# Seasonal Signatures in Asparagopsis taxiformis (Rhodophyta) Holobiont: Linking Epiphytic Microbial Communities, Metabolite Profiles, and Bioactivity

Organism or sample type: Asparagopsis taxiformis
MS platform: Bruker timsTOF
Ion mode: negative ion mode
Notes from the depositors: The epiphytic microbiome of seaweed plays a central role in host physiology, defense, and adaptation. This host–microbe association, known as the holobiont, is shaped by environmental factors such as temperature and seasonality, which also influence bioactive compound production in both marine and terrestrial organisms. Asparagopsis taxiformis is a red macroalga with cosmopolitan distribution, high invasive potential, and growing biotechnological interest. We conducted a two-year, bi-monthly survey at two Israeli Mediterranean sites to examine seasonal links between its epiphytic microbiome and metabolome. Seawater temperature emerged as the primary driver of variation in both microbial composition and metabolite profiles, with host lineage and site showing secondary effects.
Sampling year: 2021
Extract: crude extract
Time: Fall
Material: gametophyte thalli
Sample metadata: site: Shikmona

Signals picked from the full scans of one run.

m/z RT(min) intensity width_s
502.5778 5.32 3.1e3 9
194.8040 5.32 2.4e3 6
236.7559 5.32 2.3e3 6
242.7495 5.32 2.2e3 6
434.6291 5.32 2.2e3 5
301.0521 5.32 2.0e3 30
458.6732 5.32 2.0e3 5
315.1354 5.32 1.8e3 9
410.6285 5.32 1.8e3 5
506.5747 5.32 1.5e3 6
172.8430 5.32 1.4e3 34
144.9648 5.34 1.6e3 80
288.8100 5.38 4.7e3 7
538.5456 5.41 4.4e3 8
540.5434 5.41 4.2e3 7
500.1241 5.41 4.0e3 10
546.1123 5.41 2.0e3 5
498.1262 5.43 3.3e3 10
220.1469 5.47 4.5e3 6
209.0852 5.47 4.0e3 8
355.1507 5.47 2.1e3 5
306.1716 5.49 4.2e3 8
343.2492 5.49 2.4e3 11
372.6727 5.52 4.6e3 43
488.5974 5.56 3.9e3 6
498.5872 5.56 3.7e3 6
394.8511 5.56 1.4e3 32
370.6747 5.58 3.2e3 40
374.6706 5.62 3.4e3 41
221.0852 5.63 4.6e3 10
357.9936 5.63 3.6e3 6
359.9912 5.63 3.4e3 6
223.1007 5.65 1.9e3 4
496.6311 5.70 2.8e3 5
494.6319 5.70 2.4e3 5
250.8126 5.77 2.0e3 49
506.8313 5.77 1.1e3 7
376.7089 5.79 4.3e3 49
460.6535 5.79 1.9e3 4
140.9782 5.81 2.9e3 124
